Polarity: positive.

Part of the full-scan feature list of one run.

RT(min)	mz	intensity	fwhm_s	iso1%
6.30	783.965	6.4e3	4	91
6.30	298.149	5.9e3	4	33
6.31	496.970	6.3e4	3	-
6.31	280.174	5.3e4	4	-
6.31	515.545	4.7e4	3	-
6.31	498.137	4.7e4	3	-
6.31	499.211	4.6e4	3	-
6.31	524.299	4.5e4	3	37
6.31	754.987	4.3e4	3	87
6.31	259.658	4.2e4	4	-
6.31	502.104	2.6e4	3	-
6.31	991.989	2.6e4	2	-
6.31	557.799	1.8e4	4	52
6.31	517.312	1.6e4	3	41
6.31	499.576	1.3e4	2	-
6.31	522.797	1.2e4	4	41
6.31	521.636	1.1e4	3	77
6.31	342.336	1.1e4	4	24
6.31	771.958	9.6e3	3	90
6.31	788.982	9.4e3	4	57
6.31	336.222	8.7e3	3	-
6.31	516.047	8.5e3	3	-
6.31	763.260	8.0e3	2	81
6.31	773.960	7.1e3	3	74
6.31	997.675	6.4e3	3	-
6.31	526.302	6.3e4	4	52
6.31	356.529	6.1e4	4	51
6.31	184.073	5.8e4	4	6
6.31	500.851	2.7e4	3	-
6.31	564.315	2.5e4	5	37
6.31	525.300	2.1e4	3	40
6.31	289.177	2.0e4	4	-
6.31	565.783	1.5e4	4	18
6.31	805.462	1.4e4	3	74
6.31	297.149	1.4e4	4	32
6.31	534.791	1.4e4	4	-
6.31	485.776	1.1e4	3	-
6.31	641.361	9.0e3	4	-
6.31	602.273	8.5e3	6	-
6.31	159.946	8.1e3	5	-
6.31	291.618	8.0e3	5	31
6.31	557.288	7.9e3	4	-
6.31	730.401	7.4e3	3	65
6.31	595.262	7.3e3	3	-
6.31	796.972	7.0e3	3	-
6.31	564.774	6.2e3	4	-
6.31	143.952	6.0e3	3	-
6.32	765.979	4.2e4	4	90
6.32	258.643	2.1e4	4	-
6.32	518.732	2.0e4	5	-
6.32	797.476	2.0e4	4	71
6.32	351.203	1.9e4	4	64
6.32	140.543	8.8e3	4	-
6.32	566.293	8.4e3	4	-
6.32	374.688	6.3e3	5	-
6.32	298.141	5.9e3	4	-
6.32	597.279	4.4e4	6	34
6.32	260.159	1.6e4	4	-
6.32	277.665	1.4e4	4	35
6.32	603.409	1.2e4	4	-
6.32	318.613	9.7e3	4	-
6.32	789.481	9.4e3	3	57
6.32	435.306	6.1e3	4	-
6.33	528.320	3.1e4	3	54
6.33	665.258	5.8e3	6	-
6.33	332.332	4.7e4	3	24
6.33	559.383	1.5e4	4	-
6.33	240.099	1.3e4	4	-
6.33	318.119	1.1e4	7	28
6.33	775.983	1.1e4	3	81
6.33	648.460	6.4e3	7	39
6.33	247.125	5.9e3	2	-
6.34	309.622	5.0e4	6	32
6.34	301.636	2.0e4	6	39
6.34	586.303	8.0e3	6	-
6.34	400.546	5.2e4	3	10
6.34	603.294	2.2e4	3	-
6.34	604.436	1.0e4	4	-
6.34	522.589	1.0e4	2	-
6.34	400.705	8.5e3	2	-
6.34	299.168	7.7e3	5	-
6.35	422.323	9.4e3	2	27
6.35	560.412	1.7e4	4	32
6.35	365.133	1.1e4	4	26
6.35	553.308	6.7e3	4	-
6.36	399.250	3.7e4	3	-
6.36	471.330	3.0e4	4	-
6.36	532.619	7.1e3	3	-
6.36	516.386	2.3e4	3	29
6.36	555.292	8.6e3	5	-
6.36	509.289	6.5e3	4	-
6.37	421.233	5.1e4	3	-
6.37	427.306	3.5e4	4	-
6.37	271.154	9.6e3	3	-
6.37	306.130	7.3e3	6	-
6.37	611.249	6.8e3	6	-
6.37	465.260	6.1e3	4	-
6.37	472.361	4.0e4	4	25
6.37	383.279	2.4e4	4	-
6.37	384.308	1.4e4	5	23
6.38	428.336	3.3e4	5	25
6.38	167.012	7.6e3	6	-
6.38	214.917	2.2e4	5	-
6.38	317.206	1.5e4	4	-
6.39	142.977	2.4e4	6	-
6.39	143.996	7.0e3	5	-
6.39	97.992	2.8e4	8	-
6.39	84.960	2.3e4	5	-
6.39	317.210	1.5e4	3	-
6.39	110.008	1.2e4	6	-
6.39	547.237	9.0e3	4	-
6.40	337.272	1.3e4	5	21
6.40	473.265	1.3e4	3	23
6.40	531.267	7.6e3	3	-
6.40	470.383	6.8e3	4	-
6.40	81.521	2.2e4	8	-
6.40	284.330	1.6e4	3	21
6.40	507.295	1.3e4	4	46
6.42	279.096	1.2e4	4	-
6.42	586.242	6.0e3	3	-
6.43	372.346	1.4e4	3	22
6.43	278.607	1.1e4	3	-
6.43	301.606	9.1e3	3	40
6.43	448.339	8.8e3	3	-
6.43	581.250	7.6e3	2	-
6.43	725.553	7.4e3	3	41
6.43	481.935	7.2e3	2	-
6.43	480.817	4.1e4	2	-
6.43	251.645	3.1e4	4	39
6.43	457.204	2.9e4	2	-
6.43	498.229	2.2e4	3	-
6.43	629.310	2.0e4	2	28
6.43	536.229	1.2e4	3	33
6.43	278.604	1.2e4	3	-
6.43	477.223	6.6e3	2	-
6.43	252.643	6.0e3	2	-
6.44	480.706	5.9e4	3	17
6.44	426.566	4.0e4	3	10
6.44	308.295	2.3e4	3	21
6.44	959.604	1.1e4	3	51
6.44	778.931	7.3e3	3	84
6.44	546.344	4.3e4	6	11
6.44	539.276	1.2e4	3	47
6.44	518.766	1.0e4	3	-
6.44	476.374	8.2e3	3	-
6.44	531.287	7.5e3	2	-
6.45	322.632	1.7e4	10	-
6.45	512.316	1.5e4	3	64
6.45	623.297	1.4e4	9	-
6.45	422.302	1.1e4	4	20
6.45	419.253	7.3e3	5	-
6.45	314.643	7.2e3	10	-
6.45	489.770	7.1e3	3	44
6.45	497.252	1.8e4	4	58
6.45	435.221	1.1e4	5	24
6.45	757.919	1.1e4	3	42
6.45	917.596	1.0e4	3	-
6.46	955.543	4.0e4	3	45
6.46	521.319	2.0e4	3	-
6.46	273.667	1.2e4	4	31
6.46	470.290	1.2e4	3	59
6.46	802.002	8.4e3	3	100
6.46	999.588	7.7e3	3	-
6.46	939.566	6.6e3	3	57
6.46	458.780	5.8e3	3	-
6.46	606.308	6.4e4	5	26
6.46	524.025	4.4e4	2	-
6.46	420.288	3.2e4	4	21
6.46	273.169	2.3e4	5	-
6.46	239.633	2.2e4	3	-
6.46	289.654	2.2e4	4	30
6.46	524.161	1.2e4	1	-
6.46	533.844	9.8e3	3	-
6.46	240.099	9.6e3	4	-
6.46	271.650	9.5e3	5	-
6.46	477.778	9.2e3	3	-
6.46	373.871	7.5e3	4	76
6.46	290.640	7.3e3	4	37
6.46	526.892	7.2e3	2	-
6.46	981.599	6.6e3	3	60
6.46	999.601	6.3e3	2	-
6.46	550.317	6.3e3	3	52
6.46	771.465	6.1e3	3	68
6.46	715.892	6.1e3	3	71
6.46	728.934	6.0e3	3	54
6.47	485.264	5.6e4	5	21
6.47	997.580	4.2e4	3	-
6.47	439.797	3.3e4	3	-
6.47	491.311	3.0e4	3	63
6.47	184.073	2.0e4	5	-
6.47	625.454	1.8e4	2	-
6.47	364.261	1.6e4	4	21
6.47	230.638	1.4e4	3	-
6.47	736.912	1.3e4	3	47
6.47	267.286	1.3e4	4	-
6.47	251.152	1.2e4	5	-
6.47	280.959	6.5e3	3	-
6.47	759.973	5.9e3	3	-
6.47	913.531	3.1e4	3	43
6.47	456.217	2.8e4	4	-
6.47	284.295	2.8e4	5	18
6.47	417.235	2.6e4	4	20
6.47	474.228	1.9e4	4	-
6.47	491.808	1.9e4	2	60
6.47	717.944	1.8e4	3	76
6.47	875.583	1.2e4	3	42
6.47	508.287	1.2e4	3	48
6.47	518.777	1.1e4	4	-
6.47	282.652	1.0e4	5	-
6.47	510.287	9.6e3	2	63
6.47	507.286	8.0e3	6	-
6.47	449.786	7.4e3	3	-
6.47	552.319	6.7e3	4	71
6.47	415.191	6.6e3	4	-
6.47	510.783	6.3e3	3	-
6.48	494.217	1.1e4	3	35
6.48	247.630	1.0e4	5	21
6.48	590.330	8.9e3	6	43
6.48	476.746	8.4e3	3	-
6.48	870.485	7.9e3	2	38
6.48	482.586	7.9e3	3	-
6.48	770.962	7.7e3	3	83
6.48	395.254	7.1e3	4	-
6.48	507.280	7.1e3	4	-
6.48	528.362	7.0e3	5	-
6.48	509.285	6.5e3	3	35
6.48	260.658	4.3e4	3	24
6.48	506.276	1.2e4	6	-
6.48	451.210	9.9e3	5	-
6.48	539.239	9.5e3	3	-
6.48	331.127	6.0e3	10	-
6.49	644.266	6.6e3	5	66
6.49	257.601	1.0e4	3	30
6.49	530.324	7.8e3	4	-
6.50	629.313	2.2e4	7	26
6.50	625.391	9.0e3	32	-
6.50	564.299	6.1e3	2	-
6.51	321.210	2.1e4	2	-
6.51	241.978	1.8e4	2	-
6.51	198.939	1.6e4	1	-
6.51	332.330	1.5e4	3	-
6.51	101.949	1.4e4	1	-
6.51	231.906	1.1e4	1	-
6.51	255.945	7.2e3	13	-
6.52	594.352	1.9e4	3	30
6.52	428.335	8.5e3	17	-
6.52	548.372	8.4e3	4	29
6.52	572.368	5.1e4	4	25
6.52	518.257	2.7e4	3	-
6.52	533.385	1.0e4	9	18
6.52	305.661	9.9e3	4	27
6.52	300.991	9.7e3	6	18
6.52	363.318	8.1e3	4	-
6.53	480.534	2.2e4	3	-
6.54	406.278	2.6e4	3	18
6.54	468.307	1.4e4	5	19
6.54	342.336	1.9e4	3	24
6.54	399.177	8.1e3	4	-
6.54	383.406	6.5e3	3	-
6.55	452.372	3.6e4	3	26
6.55	289.658	1.0e4	2	-
6.55	411.094	3.9e4	3	33
6.55	371.099	1.2e4	3	36
6.55	355.069	1.1e4	3	38
6.56	326.376	8.2e3	3	28
6.57	274.659	1.3e4	2	-
6.57	637.262	6.9e3	7	36
6.58	621.296	6.5e3	7	31
6.59	414.358	2.0e4	3	26
6.59	440.411	1.2e4	3	-
6.59	512.310	7.7e3	3	65
6.59	461.227	6.3e3	4	-
6.61	565.253	7.6e3	4	26
6.61	502.264	6.0e4	3	20
6.61	464.703	3.2e4	3	15
6.61	292.300	1.9e4	4	21
6.61	483.288	1.5e4	3	58
6.61	464.818	1.4e4	3	-
6.61	441.207	1.0e4	4	22
6.61	310.310	6.9e3	5	23
6.61	784.580	6.4e3	27	-
6.61	446.301	6.3e3	4	-
6.62	482.232	1.3e4	4	-
6.62	270.605	1.0e4	5	-
6.62	725.556	7.9e3	4	43
6.62	520.232	6.9e3	5	44
6.62	780.526	6.7e3	2	-
6.62	808.580	6.5e3	12	45
6.62	530.358	3.5e4	3	24
6.62	273.663	2.9e4	3	28
6.62	525.310	9.5e3	3	33
6.62	783.565	5.8e3	6	-
6.63	443.247	1.2e4	5	-
6.63	272.656	1.0e4	2	-
6.63	528.337	9.1e3	3	-
6.63	309.275	6.2e3	3	-
6.63	243.647	1.5e4	5	-
6.63	309.279	6.4e3	4	-
6.64	506.355	5.0e4	2	24
6.64	293.664	4.3e4	4	31
6.64	253.633	1.5e4	4	-
6.64	450.294	1.6e4	4	21
6.64	463.211	6.7e3	5	-
6.65	490.287	1.1e4	4	27
6.66	532.350	3.9e4	2	-
6.66	533.339	9.7e3	2	-
6.66	736.480	7.7e3	4	41
6.66	375.247	6.1e3	4	-
6.67	274.656	5.1e4	3	-
6.67	510.585	1.3e4	3	-
6.67	283.657	6.9e3	3	-
6.67	594.306	9.4e3	4	31
6.67	283.661	6.4e3	3	-
6.69	692.456	7.7e3	4	39
6.69	349.294	2.0e4	4	-
6.69	722.500	7.3e3	5	43
6.69	343.224	6.3e3	3	-
6.70	371.272	4.5e4	4	20
6.70	350.325	4.1e4	4	20
6.70	305.270	3.2e4	4	19
6.70	394.351	1.0e4	4	22
6.70	151.096	9.0e3	4	-
6.70	426.357	6.4e3	4	-
6.71	678.476	9.8e3	4	35
6.71	61.008	8.3e3	34	-
6.71	464.702	7.8e3	3	-
6.71	270.605	5.9e3	3	-
6.72	228.233	1.6e4	3	-
6.72	506.356	1.7e4	4	-
6.73	245.635	1.3e4	5	-
6.73	474.294	1.1e4	5	-
6.73	648.429	7.2e3	5	36
6.75	634.447	1.1e4	5	39
6.75	110.008	1.3e4	31	-
6.75	217.107	5.8e3	5	-
6.76	590.424	1.4e4	5	28
6.77	494.324	1.7e4	5	21
6.77	546.396	1.1e4	5	33
6.78	142.978	2.3e4	30	-
6.78	184.003	8.3e3	20	-
6.78	167.012	8.0e3	30	-
6.78	143.996	7.3e3	19	-
6.79	536.370	3.1e4	5	-
6.79	512.309	6.8e3	4	-
6.79	394.270	6.4e3	3	-
6.79	534.390	6.4e3	5	-
6.80	360.361	2.0e4	3	25
6.80	537.347	1.3e4	4	-
6.80	644.371	6.9e3	5	29
6.80	502.376	6.8e3	5	-
6.80	507.325	5.8e3	2	-
6.81	502.369	6.7e3	6	24
6.81	463.303	6.0e3	5	-
6.82	533.386	8.9e3	20	-
6.83	428.584	2.6e4	3	9
6.83	722.513	1.2e4	4	42
6.83	375.249	6.5e3	8	20
6.83	419.275	6.3e3	5	-
6.84	450.354	1.4e4	3	26
6.84	115.963	1.1e4	63	-
6.84	447.217	9.1e3	4	21
6.84	474.294	2.0e4	4	22
6.84	245.635	1.8e4	3	28
6.84	452.530	9.9e3	3	-
6.85	574.384	8.8e3	4	34
6.85	324.289	6.2e3	4	23
6.86	496.372	7.8e3	4	25
6.86	523.233	5.9e3	8	-
6.86	507.265	6.5e3	8	-
6.87	494.356	8.7e3	2	20
6.87	313.273	8.5e3	8	21
6.87	480.308	6.3e3	4	19
6.87	783.564	5.9e3	6	-
6.87	504.303	3.0e4	4	-
6.87	520.272	1.2e4	3	24
6.87	477.227	1.0e4	5	-
6.87	125.085	8.0e3	15	-
6.87	450.286	5.8e3	7	-
6.88	260.641	2.7e4	4	-
6.88	261.137	8.6e3	4	-
6.89	546.352	5.1e4	3	24
6.89	184.073	9.1e3	3	-
6.89	608.320	8.4e3	4	-
6.90	281.662	3.7e4	4	29
6.90	104.107	3.3e4	5	7
6.90	312.360	9.2e3	4	-
6.90	524.603	8.0e3	3	-
6.91	400.377	1.2e4	4	25
6.91	371.264	1.3e4	13	-
6.92	472.360	6.5e3	8	-
6.94	184.003	7.1e3	3	-
6.95	732.550	8.6e3	11	38
6.95	371.767	6.3e3	28	-
6.96	480.405	1.2e4	4	34
6.96	225.911	1.2e4	27	-
6.96	478.329	1.7e4	4	21
6.96	627.530	6.7e3	14	-
6.97	413.271	6.2e3	17	-
6.97	343.286	6.8e3	15	-
6.98	508.335	6.6e3	4	24
